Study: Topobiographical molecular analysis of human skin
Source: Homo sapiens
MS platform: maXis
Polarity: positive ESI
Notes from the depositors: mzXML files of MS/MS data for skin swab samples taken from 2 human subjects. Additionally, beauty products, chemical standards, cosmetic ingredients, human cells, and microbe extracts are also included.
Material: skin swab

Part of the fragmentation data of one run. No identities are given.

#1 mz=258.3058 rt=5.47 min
**tall [above 30% of base peak]** 123.079 129.129 147.114 163.076 164.082 197.009 220.217 240.265
**medium [5-30%]** 114.062 115.056 157.097 171.114 177.159 233.069

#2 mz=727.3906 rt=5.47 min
**tall [above 30% of base peak]** 91.053 95.088 133.106 163.120 181.092 225.168 226.165 337.108 416.063 487.233 583.382 693.410 724.365 725.297

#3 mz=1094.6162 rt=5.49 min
**tall [above 30% of base peak]** 147.087 207.114 209.136 233.127 235.146 417.238 739.326 740.332 799.352 800.365 859.365 919.397 920.399 1017.442

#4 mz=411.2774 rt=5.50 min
**tall [above 30% of base peak]** 119.082 121.099 135.082 170.115 213.083 243.112 249.150 268.150 279.199 293.181 296.095 300.673 320.983 409.205

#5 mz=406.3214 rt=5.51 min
**tall [above 30% of base peak]** 227.129 245.136 371.243
**medium [5-30%]** 93.071 103.080 105.077 127.122 163.112 201.147 296.150 311.119 314.152 348.670 372.242

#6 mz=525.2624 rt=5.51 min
**tall [above 30% of base peak]** 99.042 125.092 133.081 143.107 231.163 256.962 261.109 309.228 320.165 361.283 371.162 468.174 523.279 523.310

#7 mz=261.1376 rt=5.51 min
**tall [above 30% of base peak]** 127.115 139.003 215.014 222.127 243.211 259.100 259.280
**medium [5-30%]** 117.069 123.119 130.062 184.887 190.981 227.169 237.028

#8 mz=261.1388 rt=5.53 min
**tall [above 30% of base peak]** 97.072 151.117 191.179 203.177 207.146 220.099 223.085 225.184 238.088 238.128 241.258 243.214
**medium [5-30%]** 259.089 259.287

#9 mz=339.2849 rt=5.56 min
**tall [above 30% of base peak]** 337.105
**medium [5-30%]** 337.232
**short [below 5%]** 99.081 142.974 163.076 197.052 245.062 261.148 311.055 330.181

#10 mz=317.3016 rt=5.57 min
**tall [above 30% of base peak]** 105.033 149.060
**medium [5-30%]** 106.035 111.117 137.128 141.131 147.116 150.062 155.141 195.072 245.223 263.240 281.249 299.250

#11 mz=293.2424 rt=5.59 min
**tall [above 30% of base peak]** 105.037 109.120 121.065 137.032 147.121 171.099 195.091 210.176 228.048 232.177 234.080 275.199 284.162 291.191

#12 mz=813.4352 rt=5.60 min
**tall [above 30% of base peak]** 105.070 117.071 129.070 133.101 145.104 167.102 169.098 251.180 311.199 346.202 453.220 513.233 513.267 733.355

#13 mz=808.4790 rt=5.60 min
**tall [above 30% of base peak]** 129.070 159.117 167.086 169.098 195.117 251.177 311.201 431.241 491.268 731.351 732.351
**medium [5-30%]** 119.085 371.225 492.258

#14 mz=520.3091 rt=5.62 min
**tall [above 30% of base peak]** 163.076
**medium [5-30%]** 105.033 117.090 123.086 164.079 207.061 221.116 265.107 324.058 369.131 376.174 501.325 503.217 503.250

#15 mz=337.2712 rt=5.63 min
**tall [above 30% of base peak]** 91.056 106.035 117.067 160.122 161.006 195.050 220.099 235.003 239.154 259.111 293.207 317.690 321.275 335.217

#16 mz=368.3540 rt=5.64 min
**tall [above 30% of base peak]** 307.262 366.139
**medium [5-30%]** 109.102 110.103 179.145 187.143 223.044 244.114 248.084 283.127 303.230 308.264 351.249 365.139

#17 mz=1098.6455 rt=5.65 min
**tall [above 30% of base peak]** 111.042 129.065 155.071 217.110 261.134 373.022 433.210 477.271 573.317 789.041 799.351 881.156 919.381 1082.495

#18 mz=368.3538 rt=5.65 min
**tall [above 30% of base peak]** 307.265 366.139
**medium [5-30%]** 106.087 122.067 136.049 172.138 179.142 222.050 244.176 270.061 277.212 294.145 308.265 351.249

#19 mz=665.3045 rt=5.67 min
**tall [above 30% of base peak]** 337.105 351.122
**medium [5-30%]** 133.070 171.102 174.111 338.109 348.191 349.162 352.125 449.207 487.344 493.172 609.375 663.397

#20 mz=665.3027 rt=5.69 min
**tall [above 30% of base peak]** 337.105 351.121
**medium [5-30%]** 149.062 338.108 352.125 353.126
**short [below 5%]** 105.031 339.105 339.220 353.081 359.252 361.210 498.387 519.348

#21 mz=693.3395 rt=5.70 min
**tall [above 30% of base peak]** 351.122 365.136 366.137
**medium [5-30%]** 100.090 184.077 196.148 227.061 228.198 272.228 291.207 337.102 352.124 365.187 394.228

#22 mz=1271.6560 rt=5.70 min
**tall [above 30% of base peak]** 145.102 255.142 791.358 852.418 911.407 971.426 1031.457 1032.440 1091.458 1151.493 1152.499 1211.509 1267.589 1269.566

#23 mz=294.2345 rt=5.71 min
**tall [above 30% of base peak]** 91.053 111.083 112.037 133.097 151.110 155.068 160.986 197.138 209.117 219.170 263.069 275.203 277.178 277.212

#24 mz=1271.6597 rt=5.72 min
**tall [above 30% of base peak]** 469.278 911.412 971.418 1031.437 1032.456 1091.459 1092.468 1151.493 1152.490 1153.504 1211.498 1212.516 1267.589 1268.584

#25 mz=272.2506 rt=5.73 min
**tall [above 30% of base peak]** 90.055 183.174
**medium [5-30%]** 95.086 105.035 109.101 110.103 113.132 123.084 123.116 173.136 183.207 184.177 237.184 237.221

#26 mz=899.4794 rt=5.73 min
**tall [above 30% of base peak]** 131.086 157.102 167.085 171.120 179.081 223.145 236.155 277.195 397.234 457.256 539.256 659.306 818.378 896.446

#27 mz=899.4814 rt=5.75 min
**tall [above 30% of base peak]** 117.069 129.067 145.103 167.088 170.107 221.135 278.195 357.190 419.216 479.245 599.297 720.324 818.380 839.378

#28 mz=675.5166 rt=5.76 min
**tall [above 30% of base peak]** 337.106 365.136
**medium [5-30%]** 103.051 105.032 149.061 333.200 335.216 338.107 366.142 623.379 639.409 672.460 673.391 673.442

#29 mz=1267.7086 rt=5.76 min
**tall [above 30% of base peak]** 129.072 253.149 269.139 589.312 650.338 971.434 1031.448 1091.458 1092.461 1151.505 1152.493 1211.512
**medium [5-30%]** 409.251 1230.292

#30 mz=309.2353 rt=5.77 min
**tall [above 30% of base peak]** 291.195
**medium [5-30%]** 107.086 109.028 125.097 153.091 165.092 179.106 193.124 245.191 263.201 273.184 292.200 307.096 307.185

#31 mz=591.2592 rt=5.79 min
**tall [above 30% of base peak]** 307.094
**medium [5-30%]** 105.034 163.074 308.096 337.106 589.312
**short [below 5%]** 113.058 199.066 203.157 327.190 364.160 454.236 575.366 589.323

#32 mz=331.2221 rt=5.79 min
**tall [above 30% of base peak]** 149.059
**medium [5-30%]** 105.034 150.063
**short [below 5%]** 115.996 118.946 119.054 127.041 163.073 201.110 267.054 267.262 271.203 279.240 293.246

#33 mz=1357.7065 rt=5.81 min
**tall [above 30% of base peak]** 193.102 555.308 675.342 937.425 1057.459 1117.482 1177.511 1178.500 1237.522 1238.528 1239.534 1297.549 1298.558 1299.541

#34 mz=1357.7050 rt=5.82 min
**tall [above 30% of base peak]** 997.454 1057.455 1177.509 1178.496 1237.531 1238.526 1239.526 1297.542 1298.559 1299.549 1353.619
**medium [5-30%]** 259.146 675.355 1119.459

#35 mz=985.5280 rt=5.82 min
**tall [above 30% of base peak]** 119.087 131.087 145.101 169.101 171.114 194.106 225.169 275.182 423.258 424.249 565.272 625.302 685.320 745.335

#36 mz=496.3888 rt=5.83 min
**tall [above 30% of base peak]** 104.107 105.067 107.084 124.996 127.115 162.970 215.061 225.130 237.184 261.106 284.142 316.907 377.324 425.767

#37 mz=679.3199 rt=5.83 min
**tall [above 30% of base peak]** 337.104 365.135
**medium [5-30%]** 338.106 339.108 366.140 379.060 453.244 489.364
**short [below 5%]** 219.789 308.166 367.143 435.327 496.754 675.403

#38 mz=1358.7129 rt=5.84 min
**tall [above 30% of base peak]** 495.282 1057.480 1058.461 1177.493 1177.529 1178.506 1237.512 1238.526 1297.548 1298.555 1299.545
**medium [5-30%]** 119.087 937.399 1354.616

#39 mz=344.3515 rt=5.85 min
**tall [above 30% of base peak]** 105.033 163.075
**medium [5-30%]** 106.038 128.065 145.069 161.132 164.080 171.102 194.201 223.122 253.196 305.141 325.175 342.181

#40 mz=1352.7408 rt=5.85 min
**tall [above 30% of base peak]** 117.069 205.095 283.153 435.218 555.314 735.373 1117.479 1177.511 1178.494 1237.524 1297.539
**medium [5-30%]** 261.128 435.260 817.389

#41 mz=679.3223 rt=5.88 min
**tall [above 30% of base peak]** 337.105 365.136
**medium [5-30%]** 337.198 338.109 339.114 366.137
**short [below 5%]** 335.177 338.198 343.216 367.142 521.226 558.232 677.352 677.391

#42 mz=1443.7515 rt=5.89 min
**tall [above 30% of base peak]** 249.132 305.182 439.288 522.089 1203.513 1204.519 1264.552 1323.562 1324.562 1384.586 1385.606 1439.628
**medium [5-30%]** 227.151 641.343

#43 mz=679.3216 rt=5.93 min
**tall [above 30% of base peak]** 337.105 365.135
**medium [5-30%]** 338.109 339.112 366.139
**short [below 5%]** 291.159 321.176 367.149 677.443

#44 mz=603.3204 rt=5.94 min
**tall [above 30% of base peak]** 261.109 365.137
**medium [5-30%]** 95.086 127.108 133.086 158.071 197.135 262.113 263.143 269.062 366.139 386.197 395.238 402.701

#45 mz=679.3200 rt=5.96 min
**tall [above 30% of base peak]** 337.103 365.135
**medium [5-30%]** 338.109 339.110 366.140 367.148
**short [below 5%]** 133.065 141.090 184.023 189.131 461.694 525.706 676.894 677.455

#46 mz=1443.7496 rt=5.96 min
**tall [above 30% of base peak]** 285.156 1203.516 1205.531 1323.561 1324.578 1383.582 1384.584 1385.602
**medium [5-30%]** 243.116 365.132 583.329 641.352 1204.508 1264.544

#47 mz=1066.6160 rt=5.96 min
**tall [above 30% of base peak]** 193.100 195.118 207.113 231.120 288.181 329.224 389.246 449.265 652.327 711.340 771.369 891.390 951.429 989.452

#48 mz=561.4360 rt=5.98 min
**tall [above 30% of base peak]** 133.083 155.103 221.139 233.191 277.216 464.029 474.114 543.389 552.866 553.370 555.841 558.343 559.327 559.365

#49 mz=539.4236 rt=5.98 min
**tall [above 30% of base peak]** 530.854 531.355
**medium [5-30%]** 121.066 149.091 152.123 165.097 277.219 296.691 408.760 474.787 485.243 533.345 537.301 537.351

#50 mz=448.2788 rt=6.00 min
**tall [above 30% of base peak]** 105.033 149.059 163.075
**medium [5-30%]** 91.054 99.005 133.100 137.102 150.062 164.078 221.140 251.131 277.216 297.185 348.151

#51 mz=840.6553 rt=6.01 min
**tall [above 30% of base peak]** 107.084 111.088 133.085 135.082 147.087 149.142 233.189 301.163 349.049 406.733 671.336 805.534 823.548 824.552

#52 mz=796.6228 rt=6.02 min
**tall [above 30% of base peak]** 125.059 233.191 277.210 779.518 780.509
**medium [5-30%]** 104.057 105.071 133.084 177.128 299.107 338.335 463.270 551.294 572.280

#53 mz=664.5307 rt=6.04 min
**tall [above 30% of base peak]** 151.071 163.073 197.065 221.143 365.132 647.438 648.437
**medium [5-30%]** 105.031 121.064 203.097 317.148 435.214 535.316 649.442

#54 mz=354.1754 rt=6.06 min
**tall [above 30% of base peak]** 105.034 163.075 199.045
**medium [5-30%]** 164.078 182.032 201.065 211.201 240.077 281.094 285.068 285.239 293.122 294.114 333.696

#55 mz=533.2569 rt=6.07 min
**tall [above 30% of base peak]** 362.129
**medium [5-30%]** 105.034 163.076 363.131 381.102 399.112 503.139
**short [below 5%]** 364.126 400.114 504.142 521.148

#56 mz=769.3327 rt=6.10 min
**tall [above 30% of base peak]** 427.106 428.109 445.117
**medium [5-30%]** 105.033 163.075 197.013 209.042 244.121 347.194 384.163 399.117 429.116 431.090 739.400

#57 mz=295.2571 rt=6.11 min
**tall [above 30% of base peak]** 151.111 277.216 278.221
**medium [5-30%]** 109.102 125.096 135.116 147.113 152.115 163.150 177.128 231.212 241.196 249.221 259.205

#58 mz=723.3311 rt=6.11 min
**tall [above 30% of base peak]** 381.110
**medium [5-30%]** 382.113 383.109
**short [below 5%]** 155.093 384.115

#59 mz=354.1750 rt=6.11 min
**tall [above 30% of base peak]** 105.034 163.074 293.119
**medium [5-30%]** 106.033 111.995 149.100 154.128 175.112 202.019 203.168 232.101 245.075 294.111 304.075

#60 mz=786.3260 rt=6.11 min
**tall [above 30% of base peak]** 105.034 444.096 445.109 462.106
**medium [5-30%]** 160.992 163.077 164.078 197.011 215.017 340.077 399.121 446.100 463.111 464.104
